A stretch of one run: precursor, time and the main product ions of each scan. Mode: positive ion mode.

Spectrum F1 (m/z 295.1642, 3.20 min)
m/z,I
88.875,16.0
101.060,14.1
109.104,18.3
121.112,12.4
137.094,18.5
139.048,19.9
144.106,11.8
166.063,12.9
166.143,13.5
225.093,10.7
238.127,18.3
277.152,11.2
287.179,13.8
295.164,100.0

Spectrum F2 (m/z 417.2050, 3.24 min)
m/z,I
165.094,16.8
187.075,16.6
192.037,17.7
210.038,19.8
214.862,16.6
217.085,21.1
218.086,19.3
265.097,18.2
303.100,100.0
304.111,16.0
383.160,15.8
399.201,16.0
401.158,21.4
417.203,64.7

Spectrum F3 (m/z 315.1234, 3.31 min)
m/z,I
107.049,81.6
133.065,100.0
149.058,74.2
191.116,41.5
192.109,33.3
197.098,34.0
199.151,41.5
227.137,29.9
227.179,29.9
254.997,42.2
270.158,30.6
279.140,38.1
281.188,34.0
283.101,34.7

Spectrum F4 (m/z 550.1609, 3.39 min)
m/z,I
105.034,70.6
185.069,56.5
220.987,66.3
267.049,60.8
283.211,56.5
295.215,71.7
336.968,55.4
339.183,56.5
355.123,54.4
519.010,63.0
526.996,61.9
531.983,56.5
541.086,65.2
550.167,100.0

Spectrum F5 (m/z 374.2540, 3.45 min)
m/z,I
91.049,14.5
104.129,19.3
127.113,17.6
135.111,13.8
144.106,13.0
145.067,16.7
149.129,16.2
167.141,16.7
181.155,12.8
197.226,14.0
298.177,13.3
314.913,14.0
318.111,12.8
374.258,100.0

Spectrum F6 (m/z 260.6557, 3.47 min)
m/z,I
76.041,35.4
89.063,30.8
123.115,29.2
144.014,30.2
162.020,100.0
163.110,30.8
181.165,45.1
209.118,46.7
209.127,33.3
209.141,37.9
227.129,65.6
241.116,43.6
242.185,29.7
252.138,35.9

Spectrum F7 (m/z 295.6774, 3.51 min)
m/z,I
83.086,46.5
144.009,44.7
158.966,37.7
190.166,34.6
193.111,39.6
197.159,40.9
200.093,36.5
207.157,100.0
207.176,40.9
217.194,45.3
220.833,39.0
244.163,35.8
287.169,37.1
295.681,62.9

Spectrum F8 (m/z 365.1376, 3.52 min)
m/z,I
147.121,38.9
149.025,33.3
167.072,38.1
210.984,34.1
221.105,32.5
263.111,41.3
266.994,36.5
307.187,33.3
329.161,37.3
329.201,32.5
347.319,50.0
349.200,100.0
358.673,50.0
365.139,65.1

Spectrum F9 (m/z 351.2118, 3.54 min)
m/z,I
154.158,47.4
171.065,44.5
211.132,38.7
219.144,49.6
232.914,50.3
235.096,73.7
237.092,42.3
239.160,43.1
277.109,41.6
319.094,33.6
332.201,39.4
333.213,43.1
334.324,40.1
351.208,100.0

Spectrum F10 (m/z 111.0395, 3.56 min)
m/z,I
87.008,57.9
88.024,100.0
97.027,49.6
100.026,54.5
105.013,46.3

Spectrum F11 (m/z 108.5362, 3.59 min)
m/z,I
90.525,46.1
97.511,47.7
98.511,100.0
98.534,21.5

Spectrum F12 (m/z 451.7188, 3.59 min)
m/z,I
105.103,52.1
184.076,45.4
188.077,54.6
190.078,42.8
213.007,63.9
217.144,47.9
261.112,49.6
293.034,42.8
336.188,44.5
348.064,52.9
434.268,47.1
443.229,44.5
450.127,50.4
451.716,100.0

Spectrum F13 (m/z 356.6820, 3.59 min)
m/z,I
125.098,26.2
177.058,29.2
184.073,100.0
184.102,27.7
185.078,32.7
189.109,29.2
231.124,29.7
288.934,25.7
295.797,35.6
299.122,30.7
309.186,27.7
311.982,27.7
323.262,27.2
348.698,27.7

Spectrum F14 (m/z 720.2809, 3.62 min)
m/z,I
156.071,36.9
167.069,34.1
181.051,100.0
183.067,32.4
199.066,38.1
282.068,35.2
325.091,31.2
326.117,32.4
351.205,31.8
354.113,31.2
561.120,36.4
603.319,33.0
637.239,33.5
656.670,38.1

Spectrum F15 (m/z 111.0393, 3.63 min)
m/z,I
87.000,60.2
88.024,62.2
96.021,53.4
99.014,100.0
111.038,44.7

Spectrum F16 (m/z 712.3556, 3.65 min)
m/z,I
184.073,26.9
298.112,20.9
300.840,20.9
337.125,22.6
343.222,23.1
374.863,25.6
405.121,26.9
458.049,22.2
573.135,22.2
599.276,26.9
663.253,28.2
705.354,35.5
710.337,22.2
712.356,100.0

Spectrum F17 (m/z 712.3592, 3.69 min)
m/z,I
104.107,40.1
184.073,100.0
209.086,32.7
392.864,35.2
432.947,32.1
485.038,30.2
598.258,40.7
601.362,43.8
685.221,28.4
695.196,29.6
697.132,30.9
699.469,31.5
710.333,30.9
712.353,34.6

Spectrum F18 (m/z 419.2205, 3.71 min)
m/z,I
109.064,39.6
116.017,19.1
135.077,20.5
147.124,19.5
170.053,21.5
205.154,32.8
217.918,22.5
221.096,22.5
241.103,28.3
241.184,38.6
347.134,20.8
401.256,17.7
402.241,18.4
419.220,100.0

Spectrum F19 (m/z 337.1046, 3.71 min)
m/z,I
79.026,54.3
93.071,55.9
139.052,48.0
162.021,90.5
194.974,44.1
260.107,100.0
268.979,49.6
315.175,40.9
317.111,95.3
318.176,40.9
319.133,52.7
319.177,40.9
322.162,45.7
335.204,58.3

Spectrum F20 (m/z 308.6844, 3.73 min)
m/z,I
85.033,54.3
95.049,53.6
95.084,47.9
119.086,42.8
135.080,55.0
162.022,71.4
162.124,52.1
183.124,52.9
220.167,100.0
274.191,54.3
299.675,55.7
300.175,48.6
307.164,50.7
308.684,45.0

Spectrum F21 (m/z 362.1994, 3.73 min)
m/z,I
97.066,29.8
149.088,26.6
162.099,24.6
163.074,56.8
186.117,25.8
205.159,36.3
210.978,29.0
223.169,55.7
224.170,26.2
241.177,51.2
303.307,27.8
326.178,27.8
326.235,25.0
362.199,100.0

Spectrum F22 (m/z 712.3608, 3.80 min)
m/z,I
104.108,39.7
184.073,84.0
184.110,43.5
206.087,38.2
214.047,42.0
253.194,38.2
292.224,37.4
336.195,46.6
356.203,42.7
397.095,41.2
515.939,45.8
571.670,45.0
591.164,38.9
712.351,100.0

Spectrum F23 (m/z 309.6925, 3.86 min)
m/z,I
99.096,38.5
101.962,37.4
116.040,38.5
144.101,32.1
160.942,35.3
162.021,36.9
172.120,42.8
179.051,57.2
221.174,100.0
222.173,34.2
255.035,36.9
258.177,36.4
275.206,35.3
309.695,78.6

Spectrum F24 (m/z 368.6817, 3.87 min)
m/z,I
123.082,38.6
143.084,40.2
145.065,53.8
166.125,40.2
179.046,57.6
183.102,53.8
183.929,43.9
184.074,100.0
185.079,41.7
239.086,49.2
312.059,40.2
312.140,51.5
349.252,44.7
360.686,75.8

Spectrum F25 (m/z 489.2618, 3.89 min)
m/z,I
99.078,27.0
101.068,27.4
101.086,22.1
104.028,25.5
111.044,22.1
145.062,28.9
179.047,23.6
191.085,22.1
227.134,23.2
276.205,38.4
293.217,25.1
294.205,24.3
318.721,22.8
489.261,100.0

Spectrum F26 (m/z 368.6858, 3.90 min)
m/z,I
104.107,46.3
162.020,65.3
173.099,63.6
184.071,69.4
185.085,55.4
217.144,46.3
269.189,90.9
280.218,47.1
312.132,59.5
321.185,46.3
331.231,53.7
331.842,64.5
364.240,47.9
368.681,100.0

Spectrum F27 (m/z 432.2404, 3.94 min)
m/z,I
133.088,41.7
161.100,28.4
167.141,20.8
195.143,25.0
211.140,20.5
271.155,22.4
275.200,20.5
312.214,20.5
369.238,20.8
380.120,20.5
385.120,22.0
395.290,23.5
412.238,22.4
432.238,100.0

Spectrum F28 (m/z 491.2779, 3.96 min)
m/z,I
108.048,34.4
119.086,35.5
145.103,39.9
162.019,37.7
171.089,36.6
179.052,34.4
179.947,33.3
276.091,45.9
294.178,33.3
295.229,72.7
297.148,36.1
376.670,38.8
489.199,52.4
491.275,100.0

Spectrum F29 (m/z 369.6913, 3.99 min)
m/z,I
85.027,32.6
86.098,40.7
87.047,46.5
104.072,36.6
104.105,100.0
133.104,35.5
143.003,38.4
171.128,31.4
184.073,58.2
308.198,31.4
318.192,37.2
352.234,44.2
361.179,37.8
369.691,58.2

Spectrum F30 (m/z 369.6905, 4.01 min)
m/z,I
104.105,34.5
109.068,20.6
117.068,49.1
162.020,46.0
162.139,23.2
165.068,37.6
184.075,100.0
185.079,30.2
187.064,22.3
264.172,20.6
285.236,27.1
318.178,44.9
327.080,25.7
369.690,37.6

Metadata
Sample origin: Homo sapiens
MS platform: maXis
Method: C18 positive ESI, maXis Q-TOF
Clinical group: healthy
Material: skin swab, Armpit
Treatment: personal products resumed
Time: week 9
Data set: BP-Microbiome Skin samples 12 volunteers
